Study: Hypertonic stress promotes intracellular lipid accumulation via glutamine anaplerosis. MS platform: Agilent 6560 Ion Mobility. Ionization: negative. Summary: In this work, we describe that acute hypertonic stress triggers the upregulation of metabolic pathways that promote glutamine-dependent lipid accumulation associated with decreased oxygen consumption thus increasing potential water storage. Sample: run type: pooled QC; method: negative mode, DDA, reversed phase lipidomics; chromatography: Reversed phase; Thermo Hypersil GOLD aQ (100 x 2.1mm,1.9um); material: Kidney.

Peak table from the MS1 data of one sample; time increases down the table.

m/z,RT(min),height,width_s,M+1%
1514.1849,14.78,5.5e3,17,-
990.7097,14.79,8.8e3,6,66
721.6705,14.79,5.4e3,34,-
1489.1716,14.80,6.6e3,14,70
875.6841,14.80,6.0e3,10,68
919.6276,14.81,8.4e3,8,-
1515.1887,14.81,5.3e3,16,-
1519.1777,14.81,4.4e3,17,-
945.6437,14.81,4.1e3,7,58
824.5815,14.81,1.1e4,8,48
796.5736,14.81,4.6e3,5,-
1545.1894,14.81,4.1e3,26,-
1161.7348,14.82,4.8e3,13,-
1502.1880,14.82,4.3e3,10,-
775.7204,14.82,3.6e3,21,-
1528.2025,14.83,4.9e3,10,87
920.6330,14.83,4.7e3,12,-
759.5992,14.84,6.6e3,12,-
910.6485,14.86,8.7e3,28,-
691.6557,14.86,5.3e3,2,-
1555.2217,14.86,3.5e3,13,-
911.6520,14.87,8.9e3,15,44
1207.8075,14.94,4.3e3,7,70
1571.2201,14.94,3.6e3,9,-
677.6706,14.95,7.0e3,16,49
922.6609,14.95,6.0e3,7,56
821.7535,14.95,4.7e3,36,-
847.7751,14.96,5.5e3,23,-
841.5806,14.96,4.8e3,7,-
745.5672,14.96,4.7e3,7,-
1582.2498,14.96,4.2e3,7,96
777.7327,14.97,1.1e4,7,55
808.6602,14.97,7.4e3,8,72
640.5895,14.97,6.3e3,6,48
807.7426,14.97,4.4e3,28,58
863.7760,14.97,3.9e3,34,-
877.7863,14.97,3.8e3,14,61
775.7268,14.97,3.6e3,7,52
875.7918,14.97,3.6e3,10,-
826.6220,14.97,4.3e3,9,-
896.6487,14.98,7.4e3,6,68
691.6586,14.98,6.5e3,6,49
764.7206,14.98,6.3e3,8,50
861.7843,14.98,5.5e3,21,-
905.8160,14.98,4.6e3,11,-
849.7802,14.98,3.9e3,8,-
833.7633,14.98,3.8e3,11,66
866.5937,14.99,6.4e3,10,62
690.6841,15.00,4.4e3,8,-
803.5644,15.00,4.0e3,20,-
1628.2979,15.00,3.7e3,6,80
803.7491,15.00,9.9e3,17,54
936.6684,15.00,8.5e3,9,59
1572.2220,15.00,5.3e3,12,-
339.0074,15.00,3.9e3,12,-
1602.2768,15.00,3.7e3,5,-
664.6240,15.01,4.3e3,3,-
1573.2249,15.03,5.0e3,10,65
1616.2511,15.03,3.5e3,13,-
689.6808,15.04,6.9e3,9,-
1322.3271,15.04,5.1e3,5,103
1590.2315,15.04,4.5e3,10,99
1546.2081,15.04,4.1e3,12,-
1617.2599,15.06,4.0e3,11,-
1547.2140,15.06,3.9e3,8,52
1562.1731,15.07,3.5e3,10,101
770.6069,15.08,8.7e3,13,53
872.6625,15.10,1.0e4,13,-
1620.2833,15.11,8.8e3,10,-
745.5885,15.11,5.6e3,10,-
822.6385,15.12,6.0e3,17,-
830.6197,15.12,6.0e3,3,-
1660.2926,15.13,8.6e3,8,108
676.6249,15.14,9.4e3,7,57
719.6904,15.14,7.6e3,10,56
954.6400,15.14,3.7e3,25,-
928.6275,15.15,6.3e3,14,-
1609.2612,15.15,4.1e3,10,-
624.5927,15.16,5.3e3,6,50
836.6237,15.16,4.2e3,21,-
1687.3021,15.16,3.6e3,13,65
1579.2687,15.18,4.9e3,10,108
830.6346,15.19,4.2e3,5,-
874.6668,15.20,7.2e3,9,-
1649.3045,15.21,6.9e3,9,-
929.6295,15.21,3.7e3,19,-
771.6366,15.22,9.7e3,11,-
1621.3016,15.23,5.4e3,16,-
849.6495,15.23,4.4e3,16,-
1648.3064,15.24,1.1e4,9,-
1176.8176,15.24,9.5e3,7,42
927.6687,15.24,5.7e3,20,-
772.6392,15.25,5.6e3,10,-
728.6409,15.26,8.9e3,6,46
848.6500,15.26,7.6e3,18,-
875.6859,15.26,4.0e3,8,-
843.5957,15.27,5.0e3,7,-
774.5613,15.27,4.2e3,49,55
830.6106,15.27,3.9e3,2,-
1164.7531,15.29,8.5e3,27,-
884.6931,15.29,7.4e3,16,-
812.6181,15.29,5.9e3,12,-
1531.2212,15.31,4.0e3,8,-
1595.2800,15.32,9.4e3,8,86
773.7385,15.33,4.5e3,24,-
1514.1862,15.34,5.3e3,6,101
1530.2174,15.34,4.0e3,9,-
1540.2024,15.35,4.7e3,6,107
1557.2415,15.35,3.7e3,14,-
1190.7693,15.35,3.7e3,25,-
850.6016,15.36,7.7e3,8,46
1597.2903,15.36,5.6e3,13,-
1430.2257,15.36,4.9e3,6,101
709.6095,15.38,8.9e3,9,46
718.6343,15.39,1.0e4,8,56
1378.1944,15.39,7.4e3,5,93
1479.2785,15.39,7.0e3,7,105
1505.2940,15.39,5.8e3,6,93
1189.7647,15.39,5.2e3,29,-
1598.2808,15.39,4.6e3,14,58
1542.2133,15.39,4.6e3,10,-
1432.2365,15.39,4.2e3,7,67
683.5942,15.39,9.9e3,7,54
682.5909,15.39,6.3e3,8,-
1516.1977,15.40,4.0e3,9,86
810.6364,15.41,9.1e3,13,51
656.5753,15.41,6.9e3,6,44
1380.2079,15.42,9.6e3,5,69
129.0188,15.42,3.8e3,10,-
1572.2776,15.42,9.9e3,12,59
1546.2621,15.42,7.3e3,11,64
313.0781,15.42,7.1e3,6,-
733.7063,15.42,5.6e3,24,-
869.6701,15.43,8.6e3,7,-
1518.2142,15.45,4.9e3,5,83
1398.3431,15.46,3.7e3,5,74
787.7538,15.48,8.2e3,11,67
842.5963,15.49,9.4e3,42,-
236.9970,15.49,3.8e3,6,-
319.0026,15.50,3.5e3,8,-
355.0122,15.51,3.8e3,21,-
483.0159,15.51,3.5e3,12,-
715.6964,15.52,4.4e3,9,-
363.0067,15.52,4.2e3,11,-
823.0501,15.52,3.6e3,33,-
789.7635,15.53,6.0e3,14,65
843.5976,15.54,5.3e3,26,-
323.0099,15.54,3.8e3,20,-
775.7516,15.55,5.6e3,22,-
894.6263,15.55,4.2e3,9,61
703.6946,15.55,3.8e3,23,-
280.9999,15.55,3.7e3,3,-
882.7020,15.55,4.8e3,8,-
549.5592,15.55,4.0e3,24,-
467.0171,15.56,3.6e3,30,-
433.0116,15.58,3.7e3,20,-
889.8245,15.59,3.9e3,72,-
587.0236,15.59,3.8e3,6,-
868.6070,15.59,9.1e3,13,59
719.7157,15.59,6.2e3,13,-
1612.3032,15.59,4.4e3,4,126
565.0258,15.59,3.9e3,3,-
776.7552,15.59,3.6e3,17,-
831.7787,15.60,4.9e3,15,69
806.7657,15.60,4.8e3,20,-
298.9970,15.60,3.6e3,5,-
1669.3644,15.60,3.6e3,4,-
796.6224,15.61,4.7e3,10,75
515.0218,15.61,3.5e3,19,-
819.7769,15.62,8.8e3,8,45
849.7881,15.62,4.0e3,26,-
481.0169,15.63,3.6e3,12,-
659.0378,15.64,3.5e3,30,-
269.0020,15.64,3.5e3,35,-
805.7620,15.65,8.2e3,17,-
976.7356,15.65,4.6e3,7,67
1002.7519,15.65,4.4e3,10,71
495.0174,15.65,4.2e3,32,-
289.0082,15.65,3.8e3,19,-
280.9986,15.65,3.8e3,4,-
511.0232,15.65,3.6e3,29,-
706.6361,15.66,1.1e4,8,57
1011.7580,15.66,4.2e3,16,-
807.6314,15.66,3.7e3,11,-
723.0407,15.67,3.7e3,39,-
547.0252,15.67,4.1e3,21,-
399.0100,15.67,3.8e3,6,-
383.0103,15.67,3.7e3,19,-
561.0298,15.67,3.6e3,11,-
806.6234,15.68,5.1e3,28,-
805.5805,15.68,5.0e3,50,-
529.0247,15.68,4.2e3,22,-
381.0025,15.68,4.0e3,19,-
474.2852,15.68,3.8e3,42,-
641.0351,15.68,3.7e3,83,-
901.6687,15.70,5.9e3,15,-
351.0067,15.70,4.7e3,32,-
509.0237,15.70,3.6e3,10,-
787.0485,15.70,3.5e3,23,-
505.0172,15.71,4.0e3,16,-
541.0279,15.71,3.5e3,22,-
835.6697,15.72,4.2e3,16,-
415.0128,15.72,4.0e3,23,-
241.0088,15.72,3.9e3,29,-
634.6174,15.72,3.7e3,8,-
381.0067,15.72,3.7e3,6,-
772.6225,15.73,9.9e3,13,45
455.0150,15.73,4.5e3,20,-
254.9893,15.73,4.4e3,3,-
383.0146,15.73,4.2e3,12,-
537.0182,15.73,4.0e3,11,-
798.6294,15.73,3.8e3,21,-
721.0425,15.73,3.5e3,43,-
874.6561,15.74,8.5e3,15,62
731.7268,15.74,4.8e3,9,-
391.0033,15.74,4.4e3,9,-
363.0055,15.74,3.5e3,18,-
817.5801,15.75,4.8e3,12,-
383.0106,15.75,4.8e3,13,-
817.0476,15.75,3.6e3,14,-
744.5545,15.75,3.6e3,41,-
286.9940,15.76,4.3e3,5,-
737.0409,15.76,3.6e3,36,-
830.5960,15.77,5.8e3,40,-
771.6355,15.77,5.1e3,6,-
423.0101,15.77,4.3e3,33,-
236.9968,15.77,3.9e3,27,-
652.6251,15.77,9.4e3,6,60
357.0034,15.77,4.0e3,22,-
563.0258,15.77,3.8e3,21,-
469.0167,15.77,3.7e3,6,-
517.0177,15.77,3.6e3,15,-
569.0323,15.77,3.5e3,5,-
447.0222,15.77,3.5e3,5,-
914.6669,15.79,5.3e3,13,-
204.9904,15.79,3.9e3,34,-
224.9973,15.79,3.6e3,20,-
465.0143,15.79,3.6e3,5,-
313.0781,15.80,7.6e3,5,-
983.7316,15.80,7.5e3,10,-
165.0404,15.80,6.7e3,6,-
244.9861,15.80,4.1e3,5,-
926.7079,15.80,4.0e3,10,-
231.0030,15.80,3.7e3,8,-
421.1880,15.80,3.6e3,42,-
387.0164,15.80,3.5e3,15,-
1010.7525,15.80,8.8e3,16,-
433.0114,15.80,5.1e3,6,-
373.0098,15.80,4.7e3,37,-
368.9999,15.80,4.2e3,6,-
230.9870,15.80,3.9e3,11,-
805.0487,15.80,3.6e3,22,-
761.7374,15.81,7.1e3,8,57
833.0518,15.81,4.0e3,32,-
437.0166,15.81,3.8e3,21,-
435.0121,15.81,3.8e3,23,-
609.0298,15.81,3.8e3,40,-
313.0055,15.81,3.5e3,23,-
501.0233,15.81,3.5e3,13,-
363.0101,15.82,4.1e3,6,-
519.0231,15.82,4.0e3,28,-
445.0134,15.82,3.7e3,12,-
607.0302,15.82,3.5e3,22,-
1191.7801,15.83,9.4e3,20,71
675.0356,15.83,4.0e3,30,-
529.0228,15.83,3.9e3,15,-
453.0155,15.83,3.7e3,17,-
405.0152,15.84,4.8e3,29,-
381.0006,15.84,4.2e3,17,-
401.0074,15.84,4.2e3,24,-
497.0206,15.84,3.8e3,12,-
385.0103,15.84,3.8e3,7,-
451.0106,15.84,3.8e3,16,-
643.0324,15.84,3.6e3,25,-
573.0273,15.84,3.5e3,23,-
952.7369,15.85,4.2e3,12,-
964.7005,15.85,4.0e3,10,69
473.0096,15.85,3.9e3,10,-
407.0114,15.85,3.7e3,4,-
317.0022,15.85,3.7e3,10,-
745.0424,15.85,3.7e3,33,-
777.0461,15.85,3.6e3,16,-
661.0353,15.85,3.5e3,22,-
341.0053,15.86,4.8e3,31,-
897.6782,15.87,5.7e3,23,-
1166.7679,15.87,5.0e3,19,-
323.0109,15.87,4.9e3,27,-
319.0022,15.87,4.8e3,19,-
611.0300,15.87,3.9e3,8,-
419.0169,15.87,3.9e3,14,-
379.0043,15.87,3.7e3,9,-
417.0106,15.87,3.7e3,21,-
421.0125,15.87,3.6e3,40,-
487.0196,15.87,3.5e3,33,-
1036.7671,15.88,4.6e3,12,-
307.0029,15.88,4.4e3,36,-
359.0000,15.88,4.1e3,11,-
551.0263,15.88,3.6e3,18,-
938.6835,15.88,8.4e3,10,71
1012.7714,15.88,5.6e3,11,75
455.0151,15.88,4.5e3,11,-
391.0057,15.88,4.3e3,16,-
463.0174,15.88,4.3e3,27,-
577.0262,15.88,4.2e3,12,-
711.0370,15.88,3.7e3,14,-
481.0101,15.88,3.6e3,8,-
807.0488,15.88,3.6e3,26,-
619.0320,15.88,3.5e3,31,-
896.6744,15.89,9.4e3,25,-
547.0253,15.89,3.9e3,8,-
330.9976,15.89,3.8e3,25,-
681.0323,15.89,3.7e3,21,-
677.0366,15.89,3.6e3,28,-
1035.7631,15.90,6.2e3,11,-
817.7975,15.90,5.2e3,11,66
653.0338,15.90,3.9e3,40,-
1165.7636,15.91,7.4e3,18,-
355.0117,15.91,3.9e3,17,-
441.0134,15.91,3.6e3,10,-
845.7930,15.92,5.9e3,7,-
433.0148,15.92,3.9e3,14,-
579.0308,15.92,3.6e3,17,-
613.0317,15.92,3.5e3,17,-
669.0349,15.92,3.5e3,28,-
852.6120,15.93,5.8e3,8,54
733.0423,15.93,4.1e3,33,-
583.0297,15.93,3.9e3,40,-
627.0333,15.93,3.8e3,19,-
387.0158,15.93,3.7e3,4,-
301.0052,15.94,4.2e3,28,-
563.0217,15.94,3.7e3,7,-
645.0384,15.94,3.6e3,5,-
176.9979,15.95,4.4e3,31,-
368.9989,15.95,4.0e3,12,-
543.0279,15.95,3.6e3,32,-
988.7684,15.96,6.9e3,12,51
816.6084,15.96,5.0e3,3,-
276.9939,15.96,3.9e3,18,-
319.0005,15.96,3.8e3,8,-
725.0391,15.96,3.7e3,33,-
301.0017,15.96,3.6e3,5,-
241.0087,15.97,3.5e3,16,-
684.6067,15.99,9.8e3,6,55
711.6251,15.99,9.5e3,6,54
940.6903,15.99,9.4e3,12,55
834.7983,15.99,5.3e3,13,-
1496.2953,16.00,6.5e3,6,91
794.6273,16.00,4.2e3,7,-
1509.3252,16.00,1.1e4,6,112
812.6518,16.00,1.0e4,8,58
833.7955,16.02,8.9e3,16,-
800.6707,16.04,4.9e3,15,-
1687.3637,16.05,7.2e3,11,107
829.7994,16.05,5.9e3,13,62
1601.3254,16.05,4.4e3,9,112
877.6853,16.05,4.1e3,18,46
1648.3201,16.06,4.0e3,13,96
760.6217,16.07,7.3e3,8,54
832.6547,16.07,6.5e3,22,-
1664.3570,16.07,5.5e3,11,-
995.6654,16.08,3.6e3,28,-
799.6690,16.09,9.5e3,15,-
876.6812,16.09,7.2e3,17,-
1635.3307,16.09,3.6e3,11,-
1663.3555,16.10,1.1e4,11,-
850.6679,16.10,6.3e3,16,60
1544.3813,16.11,5.5e3,5,116
854.6614,16.11,4.0e3,8,67
831.8057,16.11,3.6e3,21,70
313.0783,16.12,1.1e4,5,29
929.6843,16.12,8.5e3,19,-
165.0407,16.12,8.0e3,5,-
863.6526,16.13,6.0e3,12,-
1030.7836,16.13,5.7e3,9,64
866.6638,16.13,5.0e3,14,68
910.7257,16.13,3.7e3,9,-
822.6502,16.15,7.6e3,20,-
577.5921,16.16,4.0e3,28,-
1643.3378,16.17,6.4e3,6,-
745.7408,16.17,3.5e3,23,-
697.6534,16.18,1.1e4,5,-
1644.3407,16.20,5.6e3,6,-
896.6388,16.20,4.2e3,8,74
1037.7785,16.21,1.1e4,11,73
761.7615,16.21,4.7e3,16,-
441.0067,16.21,4.0e3,9,-
537.0180,16.21,3.5e3,8,-
591.6059,16.22,4.5e3,25,-
491.0175,16.22,3.7e3,12,-
541.0303,16.22,3.5e3,8,-
330.9967,16.23,3.8e3,17,-
708.6522,16.26,1.1e4,7,55
985.7481,16.26,4.5e3,8,58
375.0030,16.26,3.6e3,3,-
363.0100,16.27,3.8e3,9,-
887.8396,16.29,3.9e3,35,-
242.9874,16.29,3.7e3,11,-
861.8233,16.31,3.7e3,25,-
497.0210,16.31,3.7e3,13,-
1014.7869,16.32,7.0e3,13,78
